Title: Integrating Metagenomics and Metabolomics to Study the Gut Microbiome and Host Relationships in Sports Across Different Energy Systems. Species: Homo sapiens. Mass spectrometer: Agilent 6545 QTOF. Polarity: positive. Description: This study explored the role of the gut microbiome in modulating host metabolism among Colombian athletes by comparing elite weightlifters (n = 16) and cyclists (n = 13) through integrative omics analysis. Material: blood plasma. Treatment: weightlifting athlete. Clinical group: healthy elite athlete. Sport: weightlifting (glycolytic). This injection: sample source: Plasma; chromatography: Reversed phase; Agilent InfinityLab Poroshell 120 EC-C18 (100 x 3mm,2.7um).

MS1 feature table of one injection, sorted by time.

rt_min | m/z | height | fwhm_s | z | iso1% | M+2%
9.47 | 1082.689 | 1.2e3 | 10 | - | - | -
9.47 | 1082.628 | 1.2e3 | 9 | - | - | -
9.48 | 1079.313 | 6.9e3 | 9 | 1 | 20 | -
9.48 | 1079.376 | 6.7e3 | 9 | 1 | 29 | -
9.48 | 1015.827 | 6.1e3 | 7 | - | - | -
9.48 | 1023.238 | 4.7e3 | 8 | - | - | -
9.48 | 1087.572 | 3.8e3 | 8 | 1 | 72 | -
9.48 | 1015.945 | 3.5e3 | 8 | - | - | -
9.48 | 966.505 | 2.4e3 | 7 | - | - | -
9.48 | 959.388 | 2.3e3 | 5 | - | - | -
9.48 | 1071.175 | 2.3e3 | 10 | - | - | -
9.48 | 966.344 | 2.1e3 | 8 | 3 | 122 | -
9.48 | 1016.115 | 1.9e3 | 8 | 1 | 36 | -
9.48 | 959.613 | 1.7e3 | 9 | - | - | -
9.48 | 1080.875 | 1.6e3 | 9 | - | - | -
9.48 | 1080.746 | 1.4e3 | 10 | - | - | -
9.48 | 1073.049 | 1.3e3 | 5 | - | - | -
9.50 | 1015.702 | 4.2e3 | 10 | - | - | -
9.50 | 1015.586 | 2.3e3 | 14 | - | - | -
9.50 | 1078.882 | 2.1e3 | 9 | - | - | -
9.50 | 1078.815 | 1.7e3 | 9 | - | - | -
9.50 | 1008.290 | 1.6e3 | 7 | - | - | -
9.50 | 1070.935 | 1.6e3 | 10 | - | - | -
9.50 | 1082.491 | 1.6e3 | 10 | - | - | -
9.50 | 1072.751 | 1.3e3 | 14 | - | - | -
9.50 | 1080.496 | 1.3e3 | 8 | - | - | -
9.50 | 112.100 | 1.2e3 | 15 | - | - | -
9.50 | 959.784 | 1.1e3 | 8 | - | - | -
9.50 | 1008.229 | 1.1e3 | 5 | - | - | -
9.51 | 1071.124 | 2.6e3 | 6 | - | - | -
9.51 | 1071.249 | 2.5e3 | 10 | - | - | -
9.51 | 1070.997 | 2.1e3 | 7 | - | - | -
9.51 | 1071.187 | 1.7e3 | 7 | - | - | -
9.51 | 1016.188 | 1.7e3 | 10 | 1 | 73 | -
9.51 | 959.335 | 1.6e3 | 13 | 3 | 111 | -
9.51 | 1016.233 | 1.6e3 | 8 | - | - | -
9.53 | 286.144 | 6.0e3 | 4 | - | - | -
9.53 | 1071.310 | 2.0e3 | 10 | - | - | -
9.53 | 1071.370 | 1.8e3 | 12 | - | - | -
9.53 | 1015.670 | 1.8e3 | 5 | 2 | 75 | -
9.53 | 277.253 | 1.7e3 | 16 | - | - | -
9.53 | 1023.662 | 1.6e3 | 11 | - | - | -
9.53 | 761.588 | 1.3e3 | 10 | - | - | -
9.53 | 520.339 | 1.1e3 | 17 | - | - | -
9.55 | 214.253 | 2.0e3 | 8 | - | - | -
9.55 | 1071.560 | 1.2e3 | 9 | - | - | -
9.55 | 1071.445 | 1.1e3 | 7 | - | - | -
9.56 | 87.924 | 2.1e3 | 7 | - | - | -
9.56 | 1071.055 | 1.9e3 | 13 | - | - | -
9.56 | 235.133 | 1.9e3 | 9 | - | - | -
9.56 | 1073.005 | 1.4e3 | 13 | - | - | -
9.58 | 316.285 | 4.1e3 | 3 | - | - | -
9.58 | 1072.869 | 1.2e3 | 12 | - | - | -
9.58 | 966.605 | 1.2e3 | 5 | - | - | -
9.58 | 959.221 | 1.2e3 | 9 | - | - | -
9.60 | 70.942 | 2.1e3 | 10 | - | - | -
9.63 | 77.039 | 3.1e3 | 7 | - | - | -
9.63 | 272.259 | 2.3e3 | 5 | - | - | -
9.65 | 358.296 | 3.7e3 | 5 | - | - | -
9.65 | 105.033 | 3.4e3 | 8 | - | - | -
9.65 | 544.341 | 1.1e3 | 23 | - | - | -
9.66 | 1079.318 | 1.6e3 | 16 | - | - | -
9.66 | 270.279 | 1.6e3 | 5 | - | - | -
9.66 | 295.227 | 1.5e3 | 12 | - | - | -
9.68 | 582.248 | 2.3e3 | 6 | - | - | -
9.68 | 785.587 | 1.4e3 | 25 | - | - | -
9.68 | 100.932 | 1.3e3 | 10 | - | - | -
9.68 | 75.935 | 1.1e3 | 12 | - | - | -
9.70 | 583.254 | 2.7e3 | 8 | - | - | -
9.70 | 1071.243 | 1.1e3 | 5 | - | - | -
9.71 | 412.306 | 2.7e3 | 3 | - | - | -
9.71 | 209.154 | 1.4e3 | 6 | - | - | -
9.73 | 67.998 | 1.1e3 | 18 | - | - | -
9.75 | 228.269 | 3.1e3 | 8 | - | - | -
9.75 | 1087.021 | 1.6e3 | 4 | - | - | -
9.75 | 1023.431 | 1.5e3 | 10 | - | - | -
9.75 | 98.951 | 1.2e3 | 6 | - | - | -
9.76 | 1023.407 | 1.2e3 | 7 | - | - | -
9.78 | 1079.558 | 1.2e3 | 14 | - | - | -
9.81 | 122.054 | 1.4e3 | 11 | - | - | -
9.83 | 1087.175 | 2.2e3 | 9 | - | - | -
9.83 | 586.275 | 1.3e3 | 4 | - | - | -
9.85 | 585.271 | 2.1e3 | 3 | - | - | -
9.85 | 1087.444 | 1.6e3 | 10 | - | - | -
9.86 | 257.116 | 1.5e3 | 5 | - | - | -
9.86 | 1023.302 | 1.1e3 | 7 | - | - | -
9.89 | 140.068 | 1.8e3 | 9 | - | - | -
9.93 | 268.264 | 7.9e3 | 5 | 1 | 26 | -
9.93 | 393.310 | 1.8e3 | 5 | - | - | -
9.93 | 394.296 | 1.6e3 | 4 | - | - | -
9.96 | 846.443 | 5.2e3 | 4 | - | - | -
9.96 | 105.070 | 4.8e3 | 5 | - | - | -
9.96 | 184.074 | 4.7e3 | 5 | - | - | -
9.96 | 147.066 | 4.5e3 | 4 | - | - | -
9.96 | 129.055 | 4.4e3 | 4 | - | - | -
9.96 | 117.070 | 4.4e3 | 4 | - | - | -
9.96 | 104.062 | 4.2e3 | 4 | - | - | -
9.96 | 103.054 | 3.9e3 | 4 | - | - | -
9.96 | 295.118 | 3.7e3 | 4 | - | - | -
9.96 | 133.065 | 3.3e3 | 5 | - | - | -
